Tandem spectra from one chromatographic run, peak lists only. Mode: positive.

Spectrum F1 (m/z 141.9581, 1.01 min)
VERY STRONG: m/z 82.0287,83.0507,111.0400
STRONG: m/z 81.9547,100.0283,106.9414,107.0833,117.9697
MEDIUM: m/z 123.0872

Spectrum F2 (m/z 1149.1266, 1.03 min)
VERY STRONG: m/z 228.1192
MEDIUM: m/z 228.1658,229.1192,254.0956,300.1366,399.0887,433.2520,447.1823,567.9047,733.3680,869.8539,911.5589,988.9698,1019.0779

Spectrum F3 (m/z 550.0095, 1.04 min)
VERY STRONG: m/z 302.1028,526.9890,527.8533
STRONG: m/z 115.9574,133.9702,209.9746,220.0773,228.9111,243.9448,337.1060,371.1035,482.5008,526.4977,538.5162

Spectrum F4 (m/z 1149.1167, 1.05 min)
VERY STRONG: m/z 228.1203
STRONG: m/z 943.9818
MEDIUM: m/z 225.1042,229.1300,230.1337,392.9922,610.9423,674.9274,838.7866,851.5411,858.2078,882.9948,908.9674,1100.7239

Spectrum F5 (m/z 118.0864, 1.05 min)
VERY STRONG: m/z 118.0878
STRONG: m/z 99.9468

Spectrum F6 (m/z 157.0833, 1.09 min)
VERY STRONG: m/z 157.0816
STRONG: m/z 139.1103
MEDIUM: m/z 133.9769

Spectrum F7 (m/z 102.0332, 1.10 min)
VERY STRONG: m/z 79.0246,84.9636,88.0256,89.0203,97.0271

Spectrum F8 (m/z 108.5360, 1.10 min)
VERY STRONG: m/z 87.0046,96.0174
STRONG: m/z 78.0029,90.9474

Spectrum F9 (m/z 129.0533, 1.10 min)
VERY STRONG: m/z 114.0409,129.0499
MEDIUM: m/z 96.6632

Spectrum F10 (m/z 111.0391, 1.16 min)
VERY STRONG: m/z 87.0080,88.0234,96.0106,99.0106
STRONG: m/z 77.9976,102.0303
MEDIUM: m/z 106.1247

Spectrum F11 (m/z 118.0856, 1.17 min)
VERY STRONG: m/z 118.0856
MEDIUM: m/z 79.0157

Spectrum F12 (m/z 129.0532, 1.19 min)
VERY STRONG: m/z 83.0870,110.0055,111.0798,129.0547
STRONG: m/z 110.0264
MEDIUM: m/z 110.0952

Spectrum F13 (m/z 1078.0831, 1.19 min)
VERY STRONG: m/z 157.0838
MEDIUM: m/z 144.9451,153.0490,154.0836,172.0546,228.1237,391.0048,508.6659,745.9812,769.9905,789.9879,848.8231,934.9280,944.0372

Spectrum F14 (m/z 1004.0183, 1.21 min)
VERY STRONG: m/z 943.9814,944.0737
STRONG: m/z 343.1477,529.7320,597.5147,618.5872,802.0969,803.8207,901.9930,925.9960,945.0019,947.0139,968.4719,969.5115

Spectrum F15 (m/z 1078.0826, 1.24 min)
VERY STRONG: m/z 157.0845
MEDIUM: m/z 138.1367,147.0275,156.0640,156.1807,158.0870,428.1281,617.5493,700.9073,764.8524,770.8015,773.8787,1039.9795,1074.9442

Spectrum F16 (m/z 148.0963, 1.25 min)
VERY STRONG: m/z 129.9782
STRONG: m/z 87.9526,89.9399,101.0608,119.1015,128.9468,129.9570,130.0100,148.0948
MEDIUM: m/z 81.9187

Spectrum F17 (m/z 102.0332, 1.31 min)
VERY STRONG: m/z 88.0241,97.0290,100.0263
STRONG: m/z 79.0193

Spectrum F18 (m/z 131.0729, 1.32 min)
VERY STRONG: m/z 86.1000,88.0234,97.0290,110.0159,111.0217,111.0400,113.9649
STRONG: m/z 98.9733,99.0138,116.0108

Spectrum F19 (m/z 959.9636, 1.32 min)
VERY STRONG: m/z 959.9628
MEDIUM: m/z 330.9042,465.9170,572.9797,661.6484,677.9985,772.0103,789.8143,810.3714,866.8015,903.2228,940.9852,955.9538,957.9996

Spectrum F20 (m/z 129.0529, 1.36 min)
VERY STRONG: m/z 129.0504
STRONG: m/z 87.0080
MEDIUM: m/z 113.0685

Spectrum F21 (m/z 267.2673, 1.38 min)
VERY STRONG: m/z 95.0872
STRONG: m/z 109.1046,149.9634,173.1122,224.9820,226.9033,234.8988,235.1548,249.1544,252.0620
MEDIUM: m/z 80.9500

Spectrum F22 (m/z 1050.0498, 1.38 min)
VERY STRONG: m/z 129.0514
STRONG: m/z 720.0884
MEDIUM: m/z 130.0539,204.0796,329.9720,472.9938,516.0541,544.8963,626.8068,629.0982,867.9902,921.8024,922.2189,1006.9738

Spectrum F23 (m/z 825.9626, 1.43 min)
VERY STRONG: m/z 825.9688
STRONG: m/z 338.9662
MEDIUM: m/z 143.9917,358.8895,391.4490,448.9411,469.9185,559.9407,565.9686,581.9254,583.9297,695.9637,733.8901,822.0425

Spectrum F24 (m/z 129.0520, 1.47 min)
VERY STRONG: m/z 97.9928,110.0159,116.0022,129.0539
STRONG: m/z 99.0762

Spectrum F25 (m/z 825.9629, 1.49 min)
VERY STRONG: m/z 825.9654
STRONG: m/z 263.9016,693.9448
MEDIUM: m/z 183.9102,339.9005,470.9767,472.9071,504.7456,561.4421,581.9583,582.9376,694.9650,695.9476,711.3292

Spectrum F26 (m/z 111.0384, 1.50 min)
VERY STRONG: m/z 77.9976,88.0237,90.0077,91.0233,97.0271,99.0188
STRONG: m/z 87.0080,89.0334,99.0999

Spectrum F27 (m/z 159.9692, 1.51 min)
VERY STRONG: m/z 159.9716
STRONG: m/z 97.9666,115.0450,128.9445,131.9711,137.9848,141.9579
MEDIUM: m/z 113.9623,125.9352,141.9949

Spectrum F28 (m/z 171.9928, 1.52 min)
VERY STRONG: m/z 84.9638,114.0896,131.9756,132.0031,141.9830,154.9360,154.9855,160.0148
STRONG: m/z 83.0869,125.0555,150.0145

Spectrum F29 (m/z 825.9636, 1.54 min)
VERY STRONG: m/z 825.9689
MEDIUM: m/z 173.9475,246.9251,337.8946,355.9133,358.8973,374.8233,468.8997,506.8023,581.9318,601.9300,689.9927,693.9570,715.8537

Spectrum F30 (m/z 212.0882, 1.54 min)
VERY STRONG: m/z 130.0847,149.0568,188.9860,212.0885
STRONG: m/z 93.0736,97.1074,125.9843,139.0751,152.0668,167.0125,171.9763,186.9366,194.9433,195.1195

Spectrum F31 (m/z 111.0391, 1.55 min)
VERY STRONG: m/z 88.0234,96.0096,99.0103
STRONG: m/z 87.0032,88.0066,96.0252,97.0287

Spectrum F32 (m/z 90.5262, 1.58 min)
VERY STRONG: m/z 79.0175
STRONG: m/z 88.0216
MEDIUM: m/z 89.0204

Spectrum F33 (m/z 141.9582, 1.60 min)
VERY STRONG: m/z 118.9628,125.0979
STRONG: m/z 106.8716,106.9620,113.9645,114.9641,116.9700,123.0053
MEDIUM: m/z 82.0285

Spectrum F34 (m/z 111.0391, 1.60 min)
VERY STRONG: m/z 87.0047
STRONG: m/z 88.0216,96.0092,97.0279
MEDIUM: m/z 79.0166,81.0914,99.0134,105.0157,111.0400
WEAK: m/z 102.0304,103.0187

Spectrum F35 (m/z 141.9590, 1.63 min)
VERY STRONG: m/z 82.0259
STRONG: m/z 98.9556,106.9722,109.0091,116.9656,125.0978

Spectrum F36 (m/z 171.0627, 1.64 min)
VERY STRONG: m/z 171.0635
STRONG: m/z 111.0735,130.9728,148.9719,151.9712,155.1044,158.0120

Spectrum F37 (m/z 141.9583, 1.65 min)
VERY STRONG: m/z 82.0274
STRONG: m/z 83.0236,88.0235,107.0854,114.0918,125.0912,132.9481

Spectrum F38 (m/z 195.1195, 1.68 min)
VERY STRONG: m/z 136.0726
STRONG: m/z 89.0579,140.9806,150.0658,150.0974,171.9581,176.9388,187.1188,195.1197
MEDIUM: m/z 95.0827,152.9604,154.0861,176.9778,177.0630

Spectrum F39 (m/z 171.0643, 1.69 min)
VERY STRONG: m/z 171.0625
STRONG: m/z 128.9243,131.9278,135.0375,149.9367,150.0122
MEDIUM: m/z 121.0293,149.1831,153.9676,160.0376,163.0340

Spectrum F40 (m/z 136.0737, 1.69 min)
VERY STRONG: m/z 136.0743
STRONG: m/z 119.0235,121.0774,129.0326
MEDIUM: m/z 116.9635

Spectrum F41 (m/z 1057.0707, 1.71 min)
VERY STRONG: m/z 943.9846
STRONG: m/z 696.8924,810.4681,847.0171,894.6348
MEDIUM: m/z 198.0672,569.4738,571.3634,630.9446,742.7596,922.0200,943.8967,944.9964,997.8669

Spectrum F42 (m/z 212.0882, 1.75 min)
VERY STRONG: m/z 130.0847,167.0074,212.0877
STRONG: m/z 109.9263,149.0581,188.9724,192.9887,194.1476,194.9378,195.1266

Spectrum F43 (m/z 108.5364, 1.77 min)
VERY STRONG: m/z 86.0060,97.9339,97.9811,98.0142,98.0992

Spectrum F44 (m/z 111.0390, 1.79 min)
VERY STRONG: m/z 87.0023,99.0118
STRONG: m/z 80.0226,88.0211,99.0367,106.0306
MEDIUM: m/z 79.0175,87.0804,96.0087,97.0284,97.9437,100.1078
WEAK: m/z 106.0879

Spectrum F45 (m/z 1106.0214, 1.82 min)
VERY STRONG: m/z 943.9877
STRONG: m/z 170.0837,181.0797,182.0789,184.0990,382.2219,784.9391,789.9651,796.0334,805.7772,892.6198,907.6014,921.9994,1039.9279

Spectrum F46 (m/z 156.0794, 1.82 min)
VERY STRONG: m/z 97.0662,113.9623,115.0472,139.9815

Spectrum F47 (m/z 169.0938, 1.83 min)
VERY STRONG: m/z 105.9589,109.0672,141.9783,146.9576,149.9391
MEDIUM: m/z 123.0253,134.0597

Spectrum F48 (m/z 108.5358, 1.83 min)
VERY STRONG: m/z 86.0078
STRONG: m/z 74.9366,87.0046,90.9456,96.0096

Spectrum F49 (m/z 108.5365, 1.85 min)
VERY STRONG: m/z 87.0043,97.0271,105.0279
STRONG: m/z 90.9494,96.0115,99.0267
MEDIUM: m/z 98.0106,98.9239

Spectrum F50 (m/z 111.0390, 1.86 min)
VERY STRONG: m/z 79.0193,88.0216,96.0116
STRONG: m/z 74.9745

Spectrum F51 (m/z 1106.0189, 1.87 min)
VERY STRONG: m/z 183.0986,944.0003
STRONG: m/z 183.0271,291.1609
MEDIUM: m/z 390.8594,565.9545,571.8006,673.7869,687.4314,810.7680,879.3719,882.7589,945.0084,1068.0338

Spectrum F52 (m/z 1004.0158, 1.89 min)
VERY STRONG: m/z 943.9813
STRONG: m/z 944.9708,945.0387
MEDIUM: m/z 277.2143,361.1114,730.5496,798.0764,873.1927,878.8529,930.4472,943.7803,945.9789,946.0239,951.3682

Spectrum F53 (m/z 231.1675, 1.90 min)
VERY STRONG: m/z 113.9644,139.0728,163.0238,166.9817,172.0936,179.9713,188.1262,198.1343,203.1803,214.0470
STRONG: m/z 149.9391,192.0069,212.9316,215.1594

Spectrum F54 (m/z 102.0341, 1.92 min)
VERY STRONG: m/z 79.0192,97.0337
STRONG: m/z 80.0190,88.0216,100.0302

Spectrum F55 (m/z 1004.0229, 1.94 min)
VERY STRONG: m/z 943.9821
STRONG: m/z 147.0830,411.9261,527.4514,576.7932,596.6938,784.3715,829.6979,834.6641,863.9482,936.9288,944.9474,944.9957,945.4119

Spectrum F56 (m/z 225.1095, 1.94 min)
VERY STRONG: m/z 97.9713,159.9699
STRONG: m/z 97.9850,130.0848,136.0767,140.9641,141.9713,147.0131,161.9697,166.9818,177.9609,191.9160,209.0452,215.0808

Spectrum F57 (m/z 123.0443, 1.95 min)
VERY STRONG: m/z 88.0237
STRONG: m/z 79.0167,82.0213,111.0428,123.0435
MEDIUM: m/z 79.0405,79.1112,79.9569,87.0433,105.0116,114.9619

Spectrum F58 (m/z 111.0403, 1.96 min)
VERY STRONG: m/z 97.0278,99.0104
STRONG: m/z 87.0046,96.0350
MEDIUM: m/z 97.1153

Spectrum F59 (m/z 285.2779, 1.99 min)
VERY STRONG: m/z 285.2782
STRONG: m/z 90.0625,116.0387,123.0872,133.0995,183.8483,191.1567,204.0740,218.9934,241.9216,261.2464,267.2732
MEDIUM: m/z 139.9816,283.2810

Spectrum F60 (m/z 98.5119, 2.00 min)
VERY STRONG: m/z 79.0190,81.0323,88.0216,90.9475,96.0115

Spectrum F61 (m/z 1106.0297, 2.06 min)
VERY STRONG: m/z 943.9824
STRONG: m/z 172.0885,183.0993,185.0362,185.0551,185.0795,194.0756,464.8795,943.8478
MEDIUM: m/z 535.1769,637.3673,806.0034,918.7030,921.9777

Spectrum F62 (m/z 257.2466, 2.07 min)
VERY STRONG: m/z 257.2502
STRONG: m/z 85.0610,85.0995,101.0577,103.0760,130.8363,139.1080,159.1310,163.1432,233.9827,239.1481,239.9405,240.1222
MEDIUM: m/z 221.1579

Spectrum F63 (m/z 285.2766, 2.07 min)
VERY STRONG: m/z 89.0654,129.0868,133.0856,163.1559,172.0624,178.1147,181.0959,185.9865,191.1814,219.9740,226.1075,265.2458
STRONG: m/z 186.0462,266.0687

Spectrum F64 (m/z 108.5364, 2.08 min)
VERY STRONG: m/z 87.0081
STRONG: m/z 95.0091,98.9477
MEDIUM: m/z 98.9200

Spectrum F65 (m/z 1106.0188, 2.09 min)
VERY STRONG: m/z 943.9840
STRONG: m/z 183.0937,185.0984,313.3802,327.0823,351.1441,469.3692,566.9622,592.0508,611.8617,662.7229,997.0003,1012.4316,1058.3821

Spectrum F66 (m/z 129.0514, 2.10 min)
VERY STRONG: m/z 129.0504
STRONG: m/z 87.8780,111.0819

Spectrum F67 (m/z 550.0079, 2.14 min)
VERY STRONG: m/z 526.9910
STRONG: m/z 133.9702,143.0368,518.9940
MEDIUM: m/z 83.0218,115.9602,371.8852,381.9308,433.9475,517.9936,519.0392,525.9916,526.8947,545.9598

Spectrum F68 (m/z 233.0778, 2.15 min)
VERY STRONG: m/z 233.0784
STRONG: m/z 108.9863,124.0816,154.9906,158.0796,172.0951,172.1303,173.0978,175.1242,181.0050,194.9435,197.0446,228.9743
MEDIUM: m/z 79.0617

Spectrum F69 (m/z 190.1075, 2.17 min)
VERY STRONG: m/z 144.1004
STRONG: m/z 87.0424,118.0841,130.0883,131.0934,144.9834,145.1057,167.9594
MEDIUM: m/z 100.0382,126.9456,139.0494,145.1247,146.9921,182.9653

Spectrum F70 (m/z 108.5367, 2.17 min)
VERY STRONG: m/z 87.0055,90.9497,96.0096,107.0257
MEDIUM: m/z 98.0126

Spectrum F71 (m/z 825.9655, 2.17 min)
VERY STRONG: m/z 825.9648
STRONG: m/z 451.9621,693.7263,693.9412,709.5652
MEDIUM: m/z 254.0987,265.9067,339.8965,357.9002,449.9105,546.4568,560.7314,576.0295,695.9639

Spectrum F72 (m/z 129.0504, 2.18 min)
VERY STRONG: m/z 96.0077,106.9640,110.0201,113.9602,124.0218
STRONG: m/z 106.9784,110.1015

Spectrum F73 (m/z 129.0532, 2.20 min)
VERY STRONG: m/z 89.0091,129.0535
STRONG: m/z 111.9783
MEDIUM: m/z 100.0820

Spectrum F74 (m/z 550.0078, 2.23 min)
VERY STRONG: m/z 526.9970
STRONG: m/z 115.9606,229.9378,277.9530,308.1622,320.9136,351.0101,452.9727,511.1572,517.8215,519.0255,519.4966,527.4890,538.4932

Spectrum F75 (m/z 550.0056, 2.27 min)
VERY STRONG: m/z 133.9723,227.9556,526.9970,527.4786
STRONG: m/z 115.9618,205.0321,230.9185,314.1760,365.3091,372.2377,505.1121,518.9974,529.5672,537.0040

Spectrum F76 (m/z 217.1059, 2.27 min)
VERY STRONG: m/z 217.1030
MEDIUM: m/z 115.9830,135.1183,158.0795,158.1495,172.0963,176.9387,176.9757,193.9482,194.9370,194.9893,195.0683,199.0952,201.1087

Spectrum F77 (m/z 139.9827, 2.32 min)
VERY STRONG: m/z 82.0261,139.9832
STRONG: m/z 97.0662,98.9546,116.9651,121.9708,126.9625
MEDIUM: m/z 115.9658,115.9937,116.0215,117.9652,122.0593,130.9682,131.9757

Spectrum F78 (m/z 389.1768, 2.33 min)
VERY STRONG: m/z 389.1766
MEDIUM: m/z 101.0068,196.9971,227.0620,241.1830,247.9633,265.1194,269.1189,282.0476,328.1689,342.2350,346.9436,387.2022,387.2693

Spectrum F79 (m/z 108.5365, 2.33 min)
VERY STRONG: m/z 87.0062,90.9475,96.0115
MEDIUM: m/z 81.1057

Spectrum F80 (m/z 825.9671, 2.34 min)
VERY STRONG: m/z 825.9644
STRONG: m/z 581.9366,637.0911,661.0198,681.3881
MEDIUM: m/z 191.9655,263.9038,265.8991,336.8868,337.8837,536.7184,582.9249,620.9526,721.2144

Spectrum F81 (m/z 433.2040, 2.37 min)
VERY STRONG: m/z 433.2031
MEDIUM: m/z 114.0897,132.9893,133.0650,145.0624,159.0532,192.1364,201.0776,245.1135,248.1637,272.8757,333.1319,384.2612,388.8653

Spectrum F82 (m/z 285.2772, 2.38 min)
VERY STRONG: m/z 87.0396,95.0827,101.0628,123.1158,125.1022,129.0913,131.0956,132.0602,139.1103,167.1513,177.1159,186.1112,239.1559,265.9584

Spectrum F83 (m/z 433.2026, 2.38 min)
VERY STRONG: m/z 433.2019
MEDIUM: m/z 98.0618,196.9161,204.1307,245.1104,256.9107,277.2143,284.1146,314.2111,316.1168,327.1577,414.2086
WEAK: m/z 413.2180

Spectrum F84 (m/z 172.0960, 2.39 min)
VERY STRONG: m/z 87.0448,172.0975
STRONG: m/z 99.0465,109.0983,114.0663,128.9423,132.0031,137.0151,148.9694
MEDIUM: m/z 125.0934

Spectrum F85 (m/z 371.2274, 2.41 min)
VERY STRONG: m/z 133.0848,371.2319
STRONG: m/z 104.0726,127.1473,149.0606,155.9572,173.0835,231.0908,236.1222,314.1831,327.2121,346.9733,364.2271,369.1071

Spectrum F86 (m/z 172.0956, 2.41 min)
VERY STRONG: m/z 87.0465,89.9361,116.9957,127.9555,148.0175,148.9816,155.0326,172.0959
STRONG: m/z 109.9597,113.0580,133.8504,144.0419,156.1037
MEDIUM: m/z 131.9940

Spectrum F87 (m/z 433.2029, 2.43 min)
VERY STRONG: m/z 433.2057
MEDIUM: m/z 95.0498,114.1046,141.0703,172.8665,197.1255,266.1077,270.0721,284.1181,289.0414,344.8400,374.1195,376.1833,431.2929

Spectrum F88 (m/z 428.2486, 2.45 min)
VERY STRONG: m/z 411.2172
STRONG: m/z 412.2187
MEDIUM: m/z 87.0433,99.0426,133.0835,177.1132,217.1071,283.1471,297.0483,367.2227,383.0891,409.0141,413.2302,428.2458

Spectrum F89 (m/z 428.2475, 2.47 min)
VERY STRONG: m/z 411.2205
STRONG: m/z 88.0476,110.9352,133.0879,360.0920
MEDIUM: m/z 87.0395,111.0483,173.0811,194.0782,219.0491,287.1348,410.8614,412.2383,417.9675

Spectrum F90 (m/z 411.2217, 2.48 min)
VERY STRONG: m/z 411.2219
STRONG: m/z 101.0548,133.0841,151.0975,163.0771,265.0320,266.1496,278.1782,289.1324,307.1613,329.1671,370.2015,370.8887,409.1850

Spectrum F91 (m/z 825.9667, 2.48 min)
VERY STRONG: m/z 825.9672
MEDIUM: m/z 201.9185,208.9185,237.9522,274.9219,297.1956,368.7937,409.1748,429.4327,430.8056,465.1277,477.9611,565.1740,685.9307

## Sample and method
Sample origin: Homo sapiens
Acquired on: maXis
Sample: treatment: personal products before study; material: skin swab, Arm; method: C18 positive ESI, maXis Q-TOF; clinical group: healthy; time: week 0
Project: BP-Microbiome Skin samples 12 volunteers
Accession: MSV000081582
